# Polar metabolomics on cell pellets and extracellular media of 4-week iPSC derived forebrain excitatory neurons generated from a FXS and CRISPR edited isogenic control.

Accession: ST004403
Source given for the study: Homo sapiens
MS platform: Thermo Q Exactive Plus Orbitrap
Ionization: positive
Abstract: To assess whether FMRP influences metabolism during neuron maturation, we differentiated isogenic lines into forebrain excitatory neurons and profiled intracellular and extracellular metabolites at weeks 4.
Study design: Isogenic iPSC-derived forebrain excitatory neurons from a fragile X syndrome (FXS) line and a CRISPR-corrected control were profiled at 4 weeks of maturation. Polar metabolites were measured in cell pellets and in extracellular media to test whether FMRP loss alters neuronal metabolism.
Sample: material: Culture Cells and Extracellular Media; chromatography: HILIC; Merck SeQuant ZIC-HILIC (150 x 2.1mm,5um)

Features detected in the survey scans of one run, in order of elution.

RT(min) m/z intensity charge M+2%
4.32 309.227 4.6e4 - -
4.32 96.064 3.0e4 - -
4.35 222.085 2.0e5 - -
4.35 160.097 6.7e4 - -
4.35 405.200 6.4e4 - -
4.35 149.092 5.0e4 - -
4.35 285.124 4.5e4 - -
4.35 117.091 3.1e4 - -
4.35 133.101 2.7e4 - -
4.37 202.108 2.7e5 - -
4.37 134.118 8.9e4 - -
4.37 286.310 4.8e4 - -
4.37 116.082 4.3e4 - -
4.37 197.129 4.1e4 - -
4.37 402.126 3.9e4 - -
4.37 221.116 3.5e4 - -
4.37 326.280 3.4e4 - -
4.37 154.134 3.3e4 - -
4.37 200.092 3.2e4 - -
4.37 272.185 2.6e4 - -
4.40 88.113 3.0e5 - -
4.40 164.092 1.5e5 - -
4.40 162.113 4.4e4 - -
4.40 137.059 4.2e4 - -
4.40 257.150 3.8e4 - -
4.40 150.092 3.8e4 - -
4.40 169.109 3.5e4 - -
4.40 205.108 3.2e4 - -
4.40 159.157 3.0e4 - -
4.40 285.181 2.7e4 - -
4.42 90.056 1.1e5 - -
4.42 140.126 7.6e4 - -
4.42 125.038 6.1e4 - -
4.42 215.139 3.7e4 - -
4.42 218.103 3.3e4 - -
4.42 83.050 3.2e4 - -
4.42 192.138 2.8e4 - -
4.42 71.061 2.5e4 - -
4.45 184.097 1.1e5 - -
4.45 141.066 1.0e5 - -
4.45 264.082 1.0e5 - -
4.45 206.081 6.2e4 - -
4.45 113.060 4.4e4 - -
4.45 150.128 3.5e4 - -
4.47 220.133 9.2e4 - -
4.47 209.103 7.5e4 - -
4.47 195.113 4.6e4 - -
4.47 393.297 4.5e4 - -
4.47 220.107 4.4e4 - -
4.47 187.108 4.2e4 - -
4.47 256.059 3.9e4 - -
4.47 382.876 3.7e4 - -
4.47 144.077 3.6e4 - -
4.47 240.181 3.4e4 - -
4.47 183.113 3.2e4 - -
4.47 209.060 3.1e4 - -
4.49 416.373 1.1e5 1 -
4.49 227.085 1.1e5 - -
4.49 144.138 1.0e5 - -
4.49 158.165 5.9e4 - -
4.49 167.154 5.2e4 - -
4.49 234.185 5.0e4 - -
4.49 124.042 4.6e4 - -
4.49 290.269 4.4e4 - -
4.49 237.164 4.1e4 - -
4.49 259.190 3.5e4 - -
4.49 212.212 3.2e4 - -
4.49 195.088 2.9e4 - -
4.49 212.128 2.8e4 - -
4.49 229.119 2.7e4 - -
4.52 277.199 1.5e5 - -
4.52 101.116 6.6e4 - -
4.52 310.129 5.0e4 - -
4.52 400.887 4.9e4 - -
4.52 135.117 4.7e4 - -
4.52 290.153 4.0e4 - -
4.52 154.072 3.4e4 - -
4.52 215.103 3.3e4 - -
4.52 126.078 3.1e4 - -
4.54 237.091 1.5e5 - -
4.54 89.108 1.2e5 - -
4.54 283.122 7.3e4 - -
4.54 122.007 3.6e4 - -
4.54 274.910 3.5e4 - -
4.57 102.067 9.5e4 - -
4.57 183.149 4.8e4 - -
4.57 245.150 3.6e4 - -
4.57 168.150 3.1e4 - -
4.59 115.087 3.3e5 - -
4.59 146.118 2.4e5 - -
4.59 136.048 4.4e4 - -
4.59 200.165 2.7e4 - -
4.62 250.043 1.8e5 - -
4.62 137.071 6.5e4 - -
4.64 258.170 4.2e5 1 -
4.64 260.072 1.8e5 - -
4.66 87.092 2.1e5 - -
4.66 226.024 1.4e5 - -
4.66 151.098 1.0e5 - -
4.66 267.077 8.9e4 - -
4.69 209.096 2.5e5 - -
4.69 190.108 1.5e5 - -
4.69 445.164 1.2e5 - -
4.74 237.087 3.7e5 - -
4.74 388.198 2.7e5 - -
4.76 166.017 5.6e5 - -
4.76 120.039 4.6e5 - -
4.76 266.080 2.0e5 - -
4.76 79.054 1.7e5 - -
4.78 369.112 3.3e5 - -
4.78 251.077 2.2e5 - -
4.78 128.071 2.2e5 - -
4.78 105.045 1.7e5 - -
4.81 394.161 3.0e5 - -
4.81 387.084 2.8e5 - -
4.81 244.063 2.8e5 - -
4.81 94.066 1.6e5 - -
4.81 391.094 1.6e5 - -
4.83 93.070 4.3e5 - -
4.83 409.067 3.9e5 - -
4.83 146.118 3.5e5 - -
4.83 132.081 3.1e5 - -
4.83 279.159 2.8e5 - -
4.83 194.118 2.7e5 - -
4.83 540.195 2.4e5 - -
4.83 235.080 2.3e5 - -
4.83 245.101 1.7e5 - -
4.85 120.095 5.7e5 - -
4.85 192.102 4.8e5 - -
4.85 166.063 4.5e5 - -
4.85 77.039 4.1e5 - -
4.85 172.076 3.9e5 - -
4.85 120.068 3.3e5 - -
4.85 584.172 2.3e5 - -
4.85 562.177 2.2e5 - -
4.85 106.065 1.6e5 - -
4.88 120.066 4.6e5 - -
4.88 129.139 2.2e5 - -
4.88 236.073 1.8e5 - -
4.90 276.144 3.8e5 - -
4.92 166.100 5.5e5 - -
4.92 316.136 3.9e5 - -
4.92 194.085 2.6e5 - -
4.92 421.138 2.3e5 - -
4.92 136.076 2.2e5 - -
4.92 140.082 2.0e5 - -
4.92 193.095 1.7e5 - -
4.92 130.086 1.5e5 - -
4.95 261.121 9.1e4 - -
4.97 126.066 2.1e5 - -
4.97 137.046 1.2e5 - -
5.00 139.098 2.6e5 - -
5.00 137.082 1.3e5 - -
5.00 168.069 1.2e5 - -
5.00 330.060 9.9e4 - -
5.00 179.093 9.3e4 - -
5.00 170.096 7.7e4 - -
5.00 286.086 7.4e4 - -
5.00 75.056 6.9e4 - -
5.00 136.112 4.0e4 - -
5.02 253.122 4.1e5 - -
5.02 275.104 1.5e5 - -
5.02 226.024 1.5e5 - -
5.02 146.081 1.4e5 - -
5.02 109.076 1.3e5 - -
5.02 284.197 1.1e5 - -
5.02 137.065 6.9e4 - -
5.02 266.017 6.5e4 - -
5.04 164.067 3.1e5 - -
5.04 139.018 2.3e5 - -
5.04 105.045 1.1e5 - -
5.04 445.165 9.1e4 - -
5.04 125.038 8.2e4 - -
5.04 105.074 5.9e4 - -
5.04 133.097 5.6e4 - -
5.04 135.067 3.5e4 - -
5.07 250.043 1.9e5 - -
5.07 455.185 1.1e5 - -
5.07 121.079 7.8e4 - -
5.07 123.067 7.4e4 - -
5.07 97.992 6.9e4 - -
5.07 156.991 5.5e4 - -
5.07 124.041 5.2e4 - -
5.07 405.199 5.0e4 - -
5.07 297.153 4.9e4 - -
5.07 437.103 4.9e4 - -
5.09 98.097 2.6e5 - -
5.09 163.098 1.0e5 - -
5.09 416.373 9.9e4 - -
5.09 144.928 8.2e4 - -
5.09 155.082 7.7e4 - -
5.09 188.093 4.5e4 - -
5.09 127.050 4.3e4 - -
5.09 140.107 3.9e4 - -
5.09 176.093 3.8e4 - -
5.09 393.297 3.8e4 - -
5.09 191.180 3.8e4 - -
5.09 132.066 3.8e4 - -
5.12 128.954 3.3e5 - -
5.12 136.022 2.1e5 - -
5.12 154.098 9.6e4 - -
5.12 112.095 9.1e4 - -
5.12 141.066 8.3e4 - -
5.12 193.144 6.7e4 - -
5.12 202.108 5.3e4 - -
5.12 212.033 4.5e4 - -
5.12 382.877 4.3e4 - -
5.12 127.062 3.4e4 - -
5.12 832.238 3.2e4 - -
5.12 140.071 3.2e4 - -
5.14 363.126 7.4e4 - -
5.14 119.086 6.8e4 - -
5.14 275.067 5.4e4 - -
5.14 95.086 5.2e4 - -
5.14 99.067 4.9e4 - -
5.14 400.887 4.8e4 - -
5.16 110.072 3.9e5 - -
5.16 117.139 2.0e5 - -
5.16 89.108 1.6e5 - -
5.16 216.059 1.2e5 - -
5.16 84.045 1.0e5 - -
5.16 368.425 8.4e4 - -
5.16 124.059 7.5e4 - -
5.16 241.155 7.5e4 - -
5.16 168.150 5.0e4 - -
5.16 148.116 4.5e4 - -
5.16 192.138 4.5e4 - -
5.16 235.090 3.3e4 - -
5.16 179.126 3.0e4 - -
5.16 212.165 3.0e4 - -
5.19 158.154 2.4e5 - -
5.19 190.108 2.0e5 - -
5.19 253.085 1.3e5 - -
5.19 428.276 1.1e5 - -
5.19 146.165 9.1e4 - -
5.19 217.092 7.6e4 - -
5.19 391.284 7.6e4 - -
5.19 217.155 7.3e4 - -
5.19 212.106 7.3e4 - -
5.19 132.087 7.0e4 - -
5.19 260.124 6.9e4 - -
5.19 167.154 6.4e4 - -
5.19 168.066 6.2e4 - -
5.19 150.103 6.1e4 - -
5.19 178.108 5.3e4 - -
5.19 286.310 4.7e4 - -
5.19 126.128 4.6e4 - -
5.19 182.093 4.3e4 - -
5.19 98.080 4.3e4 - -
5.19 207.124 3.6e4 - -
5.21 223.119 4.9e5 - -
5.21 267.174 3.5e5 - -
5.21 470.144 3.3e5 - -
5.21 210.079 1.4e5 - -
5.21 329.142 1.4e5 - -
5.21 277.199 1.1e5 - -
5.21 139.050 1.0e5 - -
5.21 319.055 1.0e5 - -
5.21 98.061 9.9e4 - -
5.21 139.087 9.6e4 - -
5.21 400.244 8.2e4 - -
5.21 132.055 7.7e4 - -
5.21 228.123 7.1e4 - -
5.21 213.160 6.5e4 - -
5.21 108.081 6.1e4 - -
5.21 339.264 5.7e4 - -
5.21 199.108 5.3e4 - -
5.21 123.092 4.9e4 - -
5.21 387.153 4.7e4 - -
5.21 165.077 4.5e4 - -
5.21 159.100 4.5e4 - -
5.21 164.107 4.0e4 - -
5.21 185.165 3.9e4 - -
5.24 224.111 2.2e5 - -
5.24 203.082 1.9e5 - -
5.24 107.967 1.5e5 - -
5.24 326.193 1.3e5 - -
5.24 348.174 1.0e5 - -
5.24 416.260 9.7e4 - -
5.24 228.098 9.1e4 - -
5.24 152.071 8.7e4 - -
5.24 148.993 8.2e4 - -
5.24 164.092 7.8e4 - -
5.24 90.055 7.5e4 - -
5.24 261.043 7.3e4 - -
5.24 154.085 6.2e4 - -
5.24 169.134 5.9e4 - -
5.24 156.150 5.8e4 - -
5.24 185.092 5.1e4 - -
5.24 173.092 3.1e4 - -
5.26 132.106 4.0e5 - -
5.26 236.124 1.4e5 - -
5.26 182.165 1.4e5 - -
5.26 117.066 7.5e4 - -
5.26 120.102 7.3e4 - -
5.26 198.113 6.8e4 - -
5.26 216.123 3.8e4 - -
5.29 221.092 5.8e5 1 -
5.29 92.111 4.9e5 - -
5.29 353.210 3.9e5 1 -
5.29 132.089 1.9e5 - -
5.29 133.108 1.9e5 - -
5.29 172.133 1.8e5 - -
5.29 228.232 1.2e5 - -
5.29 370.233 1.1e5 - -
5.29 214.099 1.0e5 - -
5.29 160.097 8.9e4 - -
5.29 237.196 8.2e4 - -
5.29 89.071 7.8e4 - -
5.29 209.092 6.9e4 - -
5.29 101.116 6.0e4 - -
5.29 313.176 5.4e4 - -
5.31 95.061 5.4e5 - -
5.31 244.129 4.6e5 - -
5.31 263.084 4.5e5 - -
5.31 521.170 3.6e5 - -
5.31 235.075 3.4e5 - -
5.31 472.176 3.3e5 - -
5.31 134.109 1.9e5 - -
5.31 184.181 1.8e5 - -
5.31 158.118 1.4e5 - -
5.31 174.132 1.3e5 - -
5.31 132.085 1.1e5 - -
5.31 112.076 7.5e4 - -
5.31 175.087 6.4e4 - -
5.33 759.267 5.4e5 - -
5.33 327.206 4.6e5 - -
5.33 70.066 2.7e5 - -
5.33 148.097 1.8e5 - -
5.33 202.180 1.7e5 - -
5.33 239.148 1.2e5 - -
5.33 96.045 1.1e5 - -
5.33 220.133 9.8e4 - -
5.36 501.182 4.7e5 - -
5.36 753.254 2.2e5 - -
5.38 198.087 2.9e5 - -
5.38 607.239 2.8e5 2 -
5.38 149.023 2.5e5 - -
5.38 534.124 2.0e5 - -
5.38 81.920 1.8e5 - -
5.38 372.319 1.3e5 - -
5.38 131.163 1.1e5 - -
5.40 342.169 4.0e5 - -
5.40 210.197 2.3e5 - -
5.40 76.076 2.0e5 - -
5.40 143.082 1.7e5 - -
5.43 96.081 4.6e5 - -
5.43 79.477 1.9e5 - -
5.45 132.121 2.3e5 - -
5.47 70.065 2.3e5 - -
5.50 79.478 3.4e5 - -
5.52 119.300 4.4e5 - -
5.55 242.098 5.8e5 - -
5.57 256.132 4.3e5 - -
5.59 79.042 4.7e5 - -
5.59 82.066 2.9e5 - -
5.62 353.210 5.1e5 - -
5.62 286.159 2.7e5 - -
5.66 132.087 5.7e5 - -
5.66 132.090 4.7e5 - -
5.66 157.134 3.2e5 - -
5.66 86.090 3.1e5 - -
5.66 70.074 2.7e5 - -
5.69 533.124 5.7e5 - -
5.69 86.104 5.0e5 - -
5.69 132.118 4.6e5 - -
5.73 87.027 5.7e5 - -
5.73 205.087 5.5e5 - -
5.73 976.385 3.9e5 1 -
5.73 535.121 2.0e5 - -
5.76 100.076 3.3e5 - -
5.76 106.049 2.8e5 - -
5.76 179.064 2.3e5 - -
5.76 143.082 2.2e5 - -
5.76 195.123 2.0e5 - -
5.76 167.090 1.9e5 - -
5.76 372.319 1.6e5 - -
5.78 138.049 5.8e5 - -
5.78 74.061 5.1e5 - -
5.78 327.206 3.3e5 - -
5.78 239.081 2.7e5 - -
5.78 753.253 2.6e5 - -
5.78 105.057 2.3e5 - -
5.78 246.124 2.2e5 - -
5.78 710.274 1.9e5 - -
5.78 740.285 1.9e5 - -
5.78 123.067 1.2e5 - -
5.78 354.169 1.0e5 - -
5.80 262.128 3.9e5 - -
5.80 143.073 3.3e5 - -
5.80 70.066 3.3e5 - -
5.80 720.294 3.2e5 - -
5.80 142.065 2.9e5 - -
5.80 150.065 2.8e5 - -
5.80 91.055 2.8e5 - -
5.80 298.154 2.8e5 - -
5.80 117.057 2.7e5 - -
5.80 781.248 2.5e5 - -
5.80 190.107 2.1e5 - -
5.80 150.063 2.0e5 - -
